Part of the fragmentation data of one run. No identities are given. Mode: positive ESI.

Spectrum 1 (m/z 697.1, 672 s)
60.8 ... 14; 70.7 ... 100; 71.7 ... 18; 72.7 ... 50; 84.6 ... 20; 86.6 ... 15; 101.5 ... 11; 110.4 ... 17; 120.3 ... 18; 126.3 ... 30; 133.1 ... 10; 147.1 ... 14; 156.1 ... 15; 183.0 ... 16; 194.9 ... 12; 196.9 ... 13; 198.9 ... 11; 200.9 ... 10; 214.9 ... 11; 228.9 ... 13; 244.9 ... 12; 256.9 ... 13; 308.1 ... 20; 319.1 ... 11; 342.2 ... 15; 344.2 ... 27; 368.4 ... 13; 391.6 ... 16; 448.6 ... 13; 469.5 ... 12; 512.2 ... 12; 525.9 ... 27; 586.5 ... 20; 626.4 ... 11; 641.7 ... 13; 687.9 ... 11

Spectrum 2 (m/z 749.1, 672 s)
70.7 ... 99; 72.7 ... 27; 86.6 ... 38; 120.3 ... 13; 141.2 ... 16; 155.1 ... 29; 183.0 ... 18; 183.0 ... 8; 194.9 ... 11; 200.0 ... 72; 217.9 ... 14; 227.9 ... 38; 229.9 ... 9; 244.9 ... 15; 435.6 ... 12; 468.5 ... 9; 469.0 ... 11; 474.1 ... 8; 476.1 ... 10; 477.1 ... 11; 479.3 ... 8; 549.8 ... 9; 550.8 ... 9; 642.3 ... 8; 666.3 ... 13; 671.1 ... 49; 671.3 ... 8; 671.4 ... 100; 671.6 ... 8; 671.7 ... 11; 671.8 ... 37; 672.1 ... 13; 672.5 ... 11; 673.1 ... 38; 673.5 ... 29; 673.8 ... 18

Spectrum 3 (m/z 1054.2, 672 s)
70.7 ... 69; 72.7 ... 17; 120.3 ... 14; 198.9 ... 25; 210.9 ... 25; 216.9 ... 14; 226.9 ... 33; 228.9 ... 14; 228.9 ... 11; 229.9 ... 12; 241.9 ... 15; 326.1 ... 12; 338.1 ... 12; 342.2 ... 13; 344.2 ... 100; 345.2 ... 12; 346.2 ... 16; 376.5 ... 13; 456.4 ... 15; 457.4 ... 12; 487.8 ... 16; 558.0 ... 17; 586.5 ... 25; 587.6 ... 31; 614.1 ... 11; 632.5 ... 10; 642.7 ... 19; 740.3 ... 11; 744.4 ... 13; 826.5 ... 12; 939.7 ... 59; 940.7 ... 15; 947.0 ... 13; 963.9 ... 11; 1053.8 ... 14; 1054.2 ... 67

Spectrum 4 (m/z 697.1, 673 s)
70.7 ... 100; 72.7 ... 84; 84.6 ... 34; 86.6 ... 50; 116.3 ... 35; 118.3 ... 21; 120.3 ... 9; 126.3 ... 15; 167.1 ... 9; 169.1 ... 11; 183.0 ... 23; 196.9 ... 11; 198.9 ... 10; 201.9 ... 9; 210.9 ... 16; 216.9 ... 10; 226.9 ... 12; 308.1 ... 10; 330.2 ... 15; 341.7 ... 16; 344.2 ... 25; 355.3 ... 9; 425.5 ... 15; 465.0 ... 20; 475.6 ... 12; 476.1 ... 12; 525.9 ... 39; 526.4 ... 22; 528.0 ... 9; 558.0 ... 11; 576.4 ... 33; 576.9 ... 18; 586.5 ... 22; 587.6 ... 17; 625.9 ... 11; 697.1 ... 10

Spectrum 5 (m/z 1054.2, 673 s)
70.7 ... 32; 71.7 ... 9; 116.3 ... 9; 151.2 ... 9; 184.0 ... 9; 198.9 ... 9; 207.9 ... 10; 214.9 ... 12; 226.9 ... 42; 228.9 ... 31; 244.9 ... 11; 256.9 ... 9; 296.0 ... 19; 311.0 ... 10; 342.2 ... 23; 344.2 ... 100; 345.2 ... 9; 367.5 ... 9; 408.8 ... 9; 409.8 ... 9; 448.2 ... 10; 455.3 ... 11; 456.4 ... 9; 473.6 ... 12; 524.5 ... 11; 586.5 ... 24; 587.6 ... 14; 610.0 ... 10; 642.7 ... 12; 643.8 ... 9; 758.8 ... 16; 814.5 ... 11; 939.7 ... 44; 940.7 ... 21; 1025.6 ... 10; 1054.2 ... 70

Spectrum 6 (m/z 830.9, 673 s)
70.7 ... 100; 71.7 ... 6; 84.6 ... 7; 86.6 ... 10; 91.5 ... 4; 104.4 ... 5; 115.4 ... 8; 120.3 ... 14; 127.3 ... 22; 155.1 ... 20; 167.0 ... 7; 168.0 ... 5; 170.0 ... 8; 171.0 ... 5; 172.0 ... 8; 181.0 ... 4; 183.0 ... 8; 185.0 ... 9; 194.9 ... 7; 195.9 ... 5; 200.0 ... 6; 209.9 ... 5; 212.9 ... 18; 217.4 ... 5; 224.8 ... 7; 229.9 ... 7; 251.9 ... 9; 338.2 ... 5; 355.2 ... 6; 365.4 ... 7; 430.0 ... 11; 458.3 ... 10; 475.6 ... 7; 802.0 ... 19; 803.1 ... 19; 830.9 ... 55

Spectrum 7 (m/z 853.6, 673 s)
70.7 ... 12; 70.7 ... 42; 72.7 ... 14; 86.6 ... 13; 99.5 ... 9; 105.4 ... 9; 110.4 ... 11; 119.3 ... 8; 155.1 ... 12; 165.1 ... 11; 166.0 ... 10; 169.0 ... 8; 199.4 ... 9; 204.9 ... 10; 214.9 ... 9; 232.8 ... 8; 242.8 ... 11; 244.9 ... 11; 246.9 ... 9; 247.9 ... 11; 316.1 ... 10; 357.3 ... 20; 359.3 ... 16; 374.5 ... 12; 381.6 ... 8; 393.6 ... 16; 518.2 ... 8; 530.5 ... 8; 607.0 ... 26; 608.0 ... 9; 675.3 ... 8; 706.9 ... 8; 729.4 ... 9; 786.7 ... 8; 810.8 ... 8; 853.6 ... 100

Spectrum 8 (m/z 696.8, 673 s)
70.7 ... 100; 72.7 ... 39; 86.6 ... 10; 87.6 ... 6; 98.5 ... 6; 101.5 ... 20; 118.3 ... 19; 126.3 ... 7; 169.1 ... 6; 194.9 ... 6; 198.9 ... 10; 216.9 ... 12; 226.9 ... 13; 228.9 ... 9; 229.9 ... 6; 243.9 ... 9; 244.9 ... 11; 294.0 ... 8; 296.0 ... 6; 342.2 ... 8; 344.2 ... 24; 345.2 ... 8; 391.6 ... 7; 395.7 ... 7; 411.3 ... 6; 425.5 ... 12; 465.0 ... 8; 475.6 ... 5; 476.1 ... 6; 525.9 ... 7; 576.4 ... 14; 576.9 ... 13; 586.5 ... 6; 587.6 ... 6; 606.2 ... 9; 656.8 ... 6

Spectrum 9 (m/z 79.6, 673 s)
47.8 ... 11; 48.8 ... 5; 49.8 ... 4; 61.8 ... 16; 62.8 ... 22; 63.7 ... 12; 64.7 ... 100; 66.2 ... 5; 75.1 ... 5; 79.6 ... 33

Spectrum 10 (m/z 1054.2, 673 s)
70.7 ... 35; 74.7 ... 10; 186.9 ... 10; 197.0 ... 11; 198.9 ... 17; 226.9 ... 26; 228.9 ... 21; 244.9 ... 27; 295.0 ... 9; 296.0 ... 12; 314.1 ... 13; 321.1 ... 10; 342.2 ... 20; 344.2 ... 71; 345.2 ... 16; 346.2 ... 12; 395.7 ... 11; 428.0 ... 15; 473.6 ... 19; 487.8 ... 11; 539.6 ... 21; 586.5 ... 33; 587.6 ... 20; 624.3 ... 10; 642.7 ... 34; 655.1 ... 12; 709.3 ... 12; 758.8 ... 14; 844.4 ... 13; 875.5 ... 10; 939.7 ... 38; 940.7 ... 20; 941.8 ... 11; 961.5 ... 11; 1051.1 ... 10; 1054.2 ... 100

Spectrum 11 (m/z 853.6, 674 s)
70.7 ... 38; 71.7 ... 6; 81.6 ... 6; 84.6 ... 8; 86.6 ... 16; 101.5 ... 6; 136.2 ... 8; 155.1 ... 6; 196.9 ... 7; 214.9 ... 6; 243.9 ... 7; 272.8 ... 6; 287.9 ... 8; 316.1 ... 6; 322.1 ... 6; 331.1 ... 8; 335.1 ... 7; 336.2 ... 7; 359.3 ... 17; 360.4 ... 7; 361.4 ... 8; 457.8 ... 6; 486.8 ... 6; 513.2 ... 6; 529.5 ... 8; 554.8 ... 6; 587.6 ... 6; 607.0 ... 16; 610.0 ... 7; 634.5 ... 7; 684.1 ... 6; 758.4 ... 7; 779.4 ... 6; 805.1 ... 8; 817.4 ... 7; 853.6 ... 100

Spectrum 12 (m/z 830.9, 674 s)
60.8 ... 4; 70.7 ... 100; 71.7 ... 8; 84.6 ... 5; 86.6 ... 12; 96.5 ... 4; 97.5 ... 6; 116.3 ... 5; 120.3 ... 9; 127.3 ... 23; 137.2 ... 6; 153.1 ... 7; 155.1 ... 10; 167.0 ... 9; 169.0 ... 4; 172.0 ... 9; 183.0 ... 8; 185.0 ... 16; 194.9 ... 4; 210.9 ... 7; 212.9 ... 11; 223.9 ... 6; 224.8 ... 6; 229.9 ... 6; 337.2 ... 6; 361.4 ... 5; 366.4 ... 5; 430.0 ... 11; 458.3 ... 7; 474.6 ... 5; 580.4 ... 7; 581.4 ... 5; 783.5 ... 4; 802.0 ... 19; 803.1 ... 12; 830.9 ... 46

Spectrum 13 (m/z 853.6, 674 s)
55.8 ... 6; 70.7 ... 27; 72.7 ... 5; 86.6 ... 7; 115.4 ... 5; 120.3 ... 11; 134.2 ... 5; 148.1 ... 5; 149.1 ... 6; 150.1 ... 5; 163.0 ... 5; 164.1 ... 8; 183.0 ... 6; 207.9 ... 7; 212.9 ... 7; 245.9 ... 5; 249.8 ... 7; 284.9 ... 7; 300.0 ... 5; 336.2 ... 13; 357.3 ... 5; 393.6 ... 7; 418.7 ... 5; 444.1 ... 5; 457.3 ... 5; 459.4 ... 8; 485.7 ... 10; 508.1 ... 5; 529.5 ... 10; 606.9 ... 20; 608.0 ... 6; 658.1 ... 5; 743.3 ... 5; 750.5 ... 5; 825.2 ... 5; 853.6 ... 100

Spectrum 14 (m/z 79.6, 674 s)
47.8 ... 8; 48.8 ... 2; 49.8 ... 5; 61.8 ... 11; 62.8 ... 3; 63.7 ... 3; 63.7 ... 2; 64.7 ... 100; 65.7 ... 5; 79.6 ... 4; 79.6 ... 41

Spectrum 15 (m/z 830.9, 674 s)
70.7 ... 100; 74.7 ... 5; 86.6 ... 10; 98.5 ... 7; 108.4 ... 5; 116.3 ... 23; 125.3 ... 28; 127.3 ... 27; 137.2 ... 7; 139.2 ... 9; 155.1 ... 34; 156.1 ... 10; 167.1 ... 5; 172.0 ... 7; 183.0 ... 18; 185.0 ... 27; 194.9 ... 8; 195.9 ... 7; 200.0 ... 7; 212.9 ... 20; 213.9 ... 6; 216.9 ... 13; 217.9 ... 6; 228.9 ... 6; 244.9 ... 5; 333.1 ... 5; 383.9 ... 7; 430.0 ... 8; 458.3 ... 5; 516.2 ... 8; 580.4 ... 11; 724.8 ... 6; 762.4 ... 5; 802.0 ... 40; 803.1 ... 18; 830.9 ... 92

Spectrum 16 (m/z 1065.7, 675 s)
71.7 ... 8; 84.6 ... 15; 86.6 ... 49; 126.2 ... 7; 183.0 ... 14; 189.0 ... 8; 210.9 ... 15; 211.9 ... 9; 228.9 ... 12; 243.9 ... 8; 344.2 ... 20; 345.2 ... 10; 455.3 ... 9; 456.4 ... 12; 531.4 ... 7; 578.3 ... 9; 588.6 ... 8; 658.4 ... 9; 803.6 ... 12; 815.0 ... 8; 882.0 ... 8; 925.4 ... 8; 939.7 ... 9; 962.5 ... 7; 1006.8 ... 7; 1007.3 ... 14; 1008.3 ... 9; 1028.2 ... 7; 1032.4 ... 12; 1051.1 ... 10; 1051.7 ... 7; 1051.8 ... 12; 1052.4 ... 7; 1056.3 ... 10; 1064.0 ... 9; 1065.7 ... 100

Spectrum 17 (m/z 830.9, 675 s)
70.7 ... 100; 84.6 ... 5; 84.6 ... 3; 86.6 ... 7; 110.4 ... 4; 116.3 ... 4; 120.3 ... 4; 122.3 ... 4; 125.3 ... 6; 127.3 ... 19; 139.2 ... 4; 155.1 ... 28; 167.0 ... 7; 168.0 ... 3; 172.0 ... 8; 183.0 ... 14; 185.0 ... 11; 194.9 ... 6; 210.9 ... 4; 212.9 ... 20; 228.9 ... 7; 229.9 ... 9; 243.9 ... 5; 251.9 ... 7; 365.4 ... 8; 430.0 ... 7; 458.3 ... 13; 580.4 ... 11; 596.7 ... 4; 642.8 ... 3; 714.5 ... 4; 783.5 ... 4; 802.0 ... 28; 803.1 ... 11; 804.1 ... 4; 830.9 ... 86

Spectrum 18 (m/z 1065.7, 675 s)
70.7 ... 15; 84.6 ... 19; 86.6 ... 57; 104.4 ... 15; 120.3 ... 22; 159.1 ... 14; 183.0 ... 37; 189.0 ... 15; 198.9 ... 23; 216.9 ... 16; 226.9 ... 21; 234.8 ... 13; 244.9 ... 13; 245.9 ... 14; 328.1 ... 11; 344.2 ... 29; 345.2 ... 13; 429.0 ... 11; 470.5 ... 13; 541.7 ... 13; 556.9 ... 11; 588.6 ... 12; 591.6 ... 14; 632.5 ... 11; 869.2 ... 11; 870.5 ... 11; 907.5 ... 15; 934.8 ... 12; 947.0 ... 11; 983.3 ... 12; 1006.2 ... 17; 1006.8 ... 12; 1051.3 ... 11; 1055.3 ... 16; 1065.6 ... 11; 1065.7 ... 100

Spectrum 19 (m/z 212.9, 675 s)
70.7 ... 13; 75.6 ... 14; 76.6 ... 8; 77.6 ... 8; 81.6 ... 8; 86.5 ... 12; 86.6 ... 8; 89.5 ... 9; 96.5 ... 11; 98.4 ... 8; 99.4 ... 9; 113.3 ... 10; 115.3 ... 9; 116.0 ... 4; 117.3 ... 7; 130.2 ... 9; 132.1 ... 5; 139.2 ... 6; 141.1 ... 6; 142.2 ... 14; 144.2 ... 7; 154.1 ... 6; 157.1 ... 6; 157.1 ... 8; 162.9 ... 5; 167.0 ... 8; 169.0 ... 11; 170.0 ... 100; 171.0 ... 7; 173.0 ... 10; 181.4 ... 7; 184.9 ... 4; 193.9 ... 4; 194.9 ... 9; 197.9 ... 26; 212.9 ... 5

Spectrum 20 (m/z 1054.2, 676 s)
70.7 ... 26; 101.5 ... 9; 120.3 ... 10; 121.3 ... 8; 126.3 ... 9; 181.0 ... 8; 194.9 ... 11; 198.9 ... 18; 210.9 ... 24; 216.9 ... 8; 226.9 ... 32; 247.9 ... 9; 314.1 ... 8; 326.1 ... 8; 342.2 ... 18; 344.2 ... 75; 345.2 ... 16; 428.0 ... 8; 455.3 ... 11; 456.4 ... 14; 473.6 ... 10; 473.6 ... 9; 539.6 ... 9; 540.7 ... 9; 558.0 ... 10; 586.5 ... 21; 587.6 ... 15; 588.6 ... 9; 642.8 ... 10; 643.8 ... 8; 655.1 ... 8; 758.8 ... 17; 939.7 ... 52; 940.7 ... 23; 1051.1 ... 7; 1054.2 ... 100

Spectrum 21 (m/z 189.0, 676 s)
55.8 ... 6; 63.7 ... 6; 65.7 ... 11; 67.7 ... 6; 77.6 ... 12; 85.5 ... 9; 89.5 ... 5; 90.5 ... 7; 91.5 ... 20; 106.4 ... 5; 114.3 ... 6; 115.3 ... 8; 116.3 ... 5; 117.3 ... 7; 118.3 ... 12; 131.2 ... 6; 141.2 ... 4; 142.1 ... 4; 142.1 ... 6; 142.2 ... 6; 143.1 ... 8; 143.2 ... 12; 144.2 ... 6; 154.1 ... 19; 155.1 ... 5; 156.1 ... 6; 161.1 ... 6; 169.0 ... 5; 171.0 ... 60; 172.0 ... 9; 188.9 ... 100

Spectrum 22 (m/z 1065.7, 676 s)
70.7 ... 26; 84.6 ... 7; 86.6 ... 32; 102.4 ... 5; 136.2 ... 6; 155.2 ... 6; 159.1 ... 7; 189.0 ... 6; 194.9 ... 11; 210.9 ... 12; 229.9 ... 6; 294.0 ... 6; 298.0 ... 6; 308.1 ... 10; 344.2 ... 18; 391.6 ... 8; 399.1 ... 6; 431.0 ... 6; 503.5 ... 7; 634.5 ... 6; 642.8 ... 7; 772.7 ... 6; 813.9 ... 9; 815.4 ... 8; 845.1 ... 7; 922.2 ... 6; 930.9 ... 6; 948.0 ... 6; 989.5 ... 6; 1006.8 ... 8; 1007.3 ... 11; 1051.2 ... 8; 1055.3 ... 17; 1058.3 ... 6; 1065.6 ... 6; 1065.7 ... 100

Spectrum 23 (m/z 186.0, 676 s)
59.8 ... 6; 61.8 ... 100; 62.7 ... 6; 75.6 ... 9; 77.6 ... 5; 79.6 ... 3; 85.6 ... 3; 89.5 ... 9; 90.5 ... 6; 99.5 ... 10; 100.5 ... 3; 105.4 ... 4; 112.4 ... 3; 115.3 ... 4; 118.3 ... 5; 127.3 ... 12; 142.2 ... 4; 145.1 ... 2; 145.2 ... 4; 158.1 ... 3; 162.0 ... 1; 170.0 ... 2; 183.0 ... 2

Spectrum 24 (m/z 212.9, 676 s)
85.5 ... 12; 127.2 ... 11; 130.2 ... 11; 140.1 ... 23; 144.1 ... 13; 144.2 ... 7; 156.1 ... 7; 167.0 ... 19; 169.0 ... 55; 169.9 ... 5; 170.0 ... 48; 171.0 ... 7; 184.9 ... 20; 195.7 ... 10; 197.9 ... 38; 203.7 ... 21; 212.9 ... 100

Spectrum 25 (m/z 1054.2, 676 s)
70.7 ... 35; 72.7 ... 9; 101.5 ... 8; 120.3 ... 11; 183.0 ... 9; 194.9 ... 15; 198.9 ... 12; 210.9 ... 8; 216.9 ... 13; 226.9 ... 12; 228.9 ... 20; 244.9 ... 10; 296.0 ... 8; 309.1 ... 8; 315.1 ... 7; 342.2 ... 18; 344.2 ... 88; 345.2 ... 12; 391.6 ... 9; 409.8 ... 9; 428.0 ... 14; 455.3 ... 8; 473.6 ... 10; 558.0 ... 13; 586.5 ... 40; 587.6 ... 11; 642.7 ... 22; 656.1 ... 8; 687.9 ... 7; 758.8 ... 19; 875.5 ... 10; 876.0 ... 8; 939.7 ... 43; 940.7 ... 23; 941.8 ... 8; 1054.2 ... 100

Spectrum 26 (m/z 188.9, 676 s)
63.7 ... 5; 65.7 ... 5; 72.6 ... 4; 86.6 ... 8; 91.5 ... 9; 91.5 ... 23; 91.7 ... 4; 101.5 ... 6; 107.4 ... 7; 116.3 ... 8; 117.3 ... 3; 118.3 ... 26; 128.2 ... 4; 129.3 ... 5; 130.2 ... 11; 130.2 ... 4; 142.2 ... 10; 143.1 ... 4; 144.2 ... 5; 155.1 ... 10; 169.0 ... 11; 170.0 ... 9; 171.0 ... 36; 172.0 ... 7; 189.0 ... 100

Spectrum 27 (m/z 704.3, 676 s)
55.8 ... 11; 70.7 ... 100; 72.7 ... 55; 86.6 ... 48; 101.5 ... 14; 116.3 ... 14; 118.3 ... 12; 120.3 ... 14; 127.3 ... 9; 169.1 ... 9; 171.1 ... 9; 183.0 ... 22; 184.0 ... 10; 200.9 ... 9; 210.9 ... 14; 211.9 ... 14; 244.9 ... 12; 278.9 ... 10; 290.0 ... 9; 310.0 ... 10; 366.4 ... 9; 419.9 ... 11; 425.5 ... 10; 426.0 ... 19; 473.6 ... 10; 474.6 ... 28; 475.6 ... 16; 476.1 ... 15; 476.6 ... 17; 512.7 ... 9; 525.9 ... 13; 525.9 ... 12; 526.9 ... 11; 557.9 ... 10; 588.6 ... 10; 626.4 ... 10

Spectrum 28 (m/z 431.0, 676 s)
56.8 ... 13; 68.7 ... 15; 70.7 ... 24; 91.5 ... 11; 110.4 ... 17; 120.3 ... 14; 121.3 ... 9; 136.1 ... 19; 138.1 ... 12; 143.1 ... 13; 154.0 ... 11; 159.0 ... 12; 163.0 ... 11; 166.0 ... 9; 168.0 ... 11; 172.0 ... 10; 177.0 ... 10; 178.9 ... 9; 184.9 ... 11; 185.0 ... 10; 189.0 ... 11; 232.2 ... 10; 247.8 ... 11; 263.8 ... 13; 273.8 ... 11; 276.4 ... 11; 310.0 ... 14; 312.0 ... 9; 326.8 ... 11; 347.7 ... 13; 364.8 ... 10; 372.9 ... 13; 381.5 ... 13; 385.5 ... 13; 394.6 ... 100; 395.1 ... 29

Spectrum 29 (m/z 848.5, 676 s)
70.7 ... 100; 71.7 ... 8; 84.6 ... 8; 86.6 ... 11; 101.5 ... 18; 115.4 ... 8; 116.3 ... 7; 120.3 ... 7; 125.3 ... 11; 126.3 ... 7; 127.3 ... 13; 136.2 ... 7; 155.1 ... 20; 167.0 ... 12; 172.0 ... 9; 183.0 ... 15; 185.0 ... 18; 191.0 ... 8; 195.9 ... 12; 212.9 ... 11; 215.9 ... 7; 228.9 ... 15; 244.9 ... 8; 302.0 ... 7; 342.2 ... 7; 351.7 ... 7; 364.3 ... 8; 419.5 ... 7; 420.4 ... 8; 496.8 ... 7; 686.3 ... 7; 804.1 ... 11; 813.1 ... 7; 830.9 ... 47; 831.9 ... 21; 833.0 ... 8

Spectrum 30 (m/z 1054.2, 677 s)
70.7 ... 9; 101.5 ... 7; 126.3 ... 7; 181.0 ... 11; 194.9 ... 9; 196.9 ... 9; 198.9 ... 15; 210.9 ... 14; 226.9 ... 16; 228.9 ... 11; 326.1 ... 6; 342.2 ... 10; 344.2 ... 85; 344.3 ... 6; 345.2 ... 21; 456.4 ... 16; 457.4 ... 8; 473.6 ... 6; 473.6 ... 7; 539.6 ... 10; 540.7 ... 11; 586.5 ... 26; 587.6 ... 8; 624.3 ... 7; 642.7 ... 13; 655.1 ... 12; 875.5 ... 9; 876.0 ... 7; 876.5 ... 7; 877.0 ... 6; 939.7 ... 23; 940.7 ... 12; 941.8 ... 6; 1050.1 ... 8; 1051.1 ... 6; 1054.2 ... 100

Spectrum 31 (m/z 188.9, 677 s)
62.7 ... 4; 65.7 ... 4; 86.6 ... 4; 89.5 ... 11; 91.5 ... 8; 92.5 ... 4; 105.4 ... 6; 106.4 ... 4; 111.3 ... 4; 115.3 ... 9; 116.3 ... 6; 117.3 ... 10; 118.3 ... 11; 119.3 ... 4; 130.2 ... 6; 131.2 ... 3; 131.2 ... 4; 132.1 ... 5; 143.2 ... 10; 144.2 ... 4; 145.2 ... 4; 169.0 ... 12; 170.0 ... 3; 171.0 ... 54; 188.9 ... 3; 189.0 ... 100

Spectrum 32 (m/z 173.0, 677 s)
52.8 ... 7; 57.8 ... 8; 61.7 ... 4; 68.7 ... 7; 77.6 ... 13; 88.5 ... 11; 89.5 ... 6; 91.4 ... 5; 91.5 ... 11; 113.2 ... 4; 129.2 ... 5; 131.2 ... 4; 131.7 ... 5; 132.2 ... 7; 143.1 ... 6; 155.1 ... 4; 173.0 ... 100

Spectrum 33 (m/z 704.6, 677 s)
70.7 ... 100; 72.7 ... 55; 74.7 ... 27; 98.5 ... 38; 101.5 ... 13; 126.3 ... 23; 183.0 ... 23; 194.9 ... 32; 216.9 ... 21; 261.9 ... 14; 275.9 ... 14; 278.9 ... 13; 294.0 ... 25; 299.9 ... 15; 308.0 ... 14; 313.0 ... 14; 386.5 ... 13; 392.6 ... 14; 416.9 ... 17; 426.0 ... 19; 450.7 ... 14; 474.6 ... 44; 476.1 ... 20; 476.6 ... 39; 476.7 ... 19; 526.4 ... 17; 526.9 ... 14; 564.1 ... 15; 576.4 ... 15; 580.4 ... 24; 616.1 ... 14; 636.1 ... 14; 665.6 ... 14; 666.0 ... 16; 671.2 ... 19; 672.5 ... 15

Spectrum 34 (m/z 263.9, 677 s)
70.7 ... 8; 77.6 ... 6; 77.6 ... 10; 79.6 ... 5; 91.5 ... 100; 105.4 ... 68; 115.3 ... 10; 117.3 ... 76; 118.3 ... 8; 120.3 ... 8; 129.2 ... 11; 131.2 ... 6; 139.1 ... 23; 155.1 ... 16; 165.0 ... 8; 178.0 ... 18; 179.0 ... 10; 180.0 ... 6; 188.9 ... 21; 189.9 ... 12; 190.9 ... 44; 191.9 ... 11; 192.9 ... 6; 201.9 ... 17; 202.9 ... 27; 203.9 ... 7; 204.9 ... 13; 205.9 ... 6; 206.9 ... 5; 215.9 ... 7; 216.9 ... 8; 217.9 ... 23; 232.9 ... 76; 233.9 ... 10; 240.8 ... 5; 263.9 ... 17

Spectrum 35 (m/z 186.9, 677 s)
55.8 ... 4; 59.8 ... 7; 61.8 ... 77; 62.7 ... 10; 68.7 ... 4; 77.6 ... 8; 79.6 ... 10; 90.5 ... 5; 91.5 ... 5; 92.5 ... 6; 99.5 ... 8; 99.9 ... 5; 100.5 ... 4; 120.3 ... 4; 125.2 ... 5; 127.3 ... 9; 130.2 ... 9; 145.2 ... 3; 161.0 ... 5; 163.1 ... 3; 169.0 ... 4; 184.9 ... 3; 186.9 ... 100

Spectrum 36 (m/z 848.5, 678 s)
70.7 ... 10; 70.7 ... 100; 83.5 ... 7; 83.6 ... 7; 86.6 ... 22; 87.6 ... 9; 100.5 ... 9; 101.5 ... 15; 102.4 ... 12; 104.4 ... 8; 120.3 ... 8; 126.3 ... 8; 127.3 ... 14; 136.2 ... 13; 155.1 ... 22; 162.0 ... 9; 172.0 ... 18; 183.0 ... 16; 185.0 ... 14; 212.9 ... 7; 216.9 ... 11; 217.9 ... 9; 228.9 ... 7; 365.4 ... 14; 399.7 ... 8; 458.3 ... 12; 481.7 ... 10; 492.3 ... 8; 495.4 ... 8; 505.0 ... 7; 643.2 ... 7; 679.0 ... 7; 717.2 ... 8; 830.9 ... 71; 832.0 ... 18; 846.9 ... 9

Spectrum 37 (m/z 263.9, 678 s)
70.7 ... 8; 79.6 ... 4; 91.5 ... 100; 92.5 ... 5; 103.4 ... 6; 105.4 ... 72; 106.4 ... 7; 115.3 ... 15; 117.3 ... 72; 118.3 ... 7; 128.2 ... 5; 129.2 ... 15; 139.1 ... 7; 141.2 ... 6; 155.1 ... 26; 156.1 ... 4; 165.0 ... 4; 178.0 ... 22; 179.0 ... 19; 188.9 ... 6; 189.9 ... 7; 190.9 ... 44; 191.9 ... 7; 192.9 ... 6; 201.9 ... 15; 202.9 ... 19; 203.9 ... 12; 204.9 ... 13; 206.9 ... 8; 214.9 ... 4; 216.9 ... 8; 217.9 ... 19; 218.9 ... 5; 232.9 ... 93; 233.9 ... 15; 263.9 ... 18

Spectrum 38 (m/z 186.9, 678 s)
56.1 ... 1; 56.8 ... 3; 57.7 ... 3; 61.8 ... 67; 62.7 ... 12; 63.7 ... 5; 72.7 ... 3; 75.6 ... 3; 90.5 ... 4; 91.1 ... 1; 92.5 ... 5; 97.5 ... 3; 99.5 ... 7; 105.4 ... 3; 116.3 ... 3; 125.3 ... 4; 127.3 ... 7; 129.1 ... 2; 129.3 ... 3; 140.2 ... 3; 144.2 ... 3; 145.1 ... 3; 145.2 ... 3; 146.1 ... 2; 146.2 ... 2; 147.0 ... 2; 163.1 ... 3; 170.0 ... 3; 184.9 ... 2; 186.9 ... 100

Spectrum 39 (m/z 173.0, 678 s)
68.7 ... 3; 89.5 ... 5; 89.5 ... 4; 91.5 ... 3; 91.5 ... 5; 91.5 ... 3; 96.4 ... 3; 102.4 ... 3; 103.4 ... 11; 105.4 ... 8; 106.4 ... 11; 109.4 ... 6; 110.4 ... 5; 116.3 ... 7; 128.3 ... 7; 130.2 ... 9; 144.1 ... 15; 150.1 ... 5; 155.1 ... 4; 173.0 ... 100

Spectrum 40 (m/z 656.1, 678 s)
70.7 ... 100; 84.6 ... 9; 98.5 ... 4; 98.5 ... 4; 101.4 ... 6; 110.4 ... 6; 116.3 ... 15; 120.3 ... 6; 125.3 ... 4; 129.2 ... 8; 130.2 ... 9; 147.1 ... 14; 149.1 ... 4; 152.1 ... 4; 155.1 ... 4; 179.0 ... 4; 183.0 ... 8; 184.0 ... 5; 207.9 ... 6; 210.9 ... 8; 217.9 ... 4; 226.9 ... 10; 243.9 ... 77; 244.9 ... 7; 257.8 ... 5; 309.0 ... 13; 341.2 ... 4; 408.8 ... 4; 409.9 ... 5; 428.9 ... 4; 458.1 ... 5; 462.4 ... 5; 507.1 ... 4; 524.8 ... 5; 613.5 ... 5; 624.8 ... 4

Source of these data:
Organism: Pseudomonas aeruginosa
Mass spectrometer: timsTOF Pro
Material: bacterial cell pellet
Strain: isolate MHH16050
Medium: LB medium
Time: grown to OD600 about 2
Extract: methanol
Method: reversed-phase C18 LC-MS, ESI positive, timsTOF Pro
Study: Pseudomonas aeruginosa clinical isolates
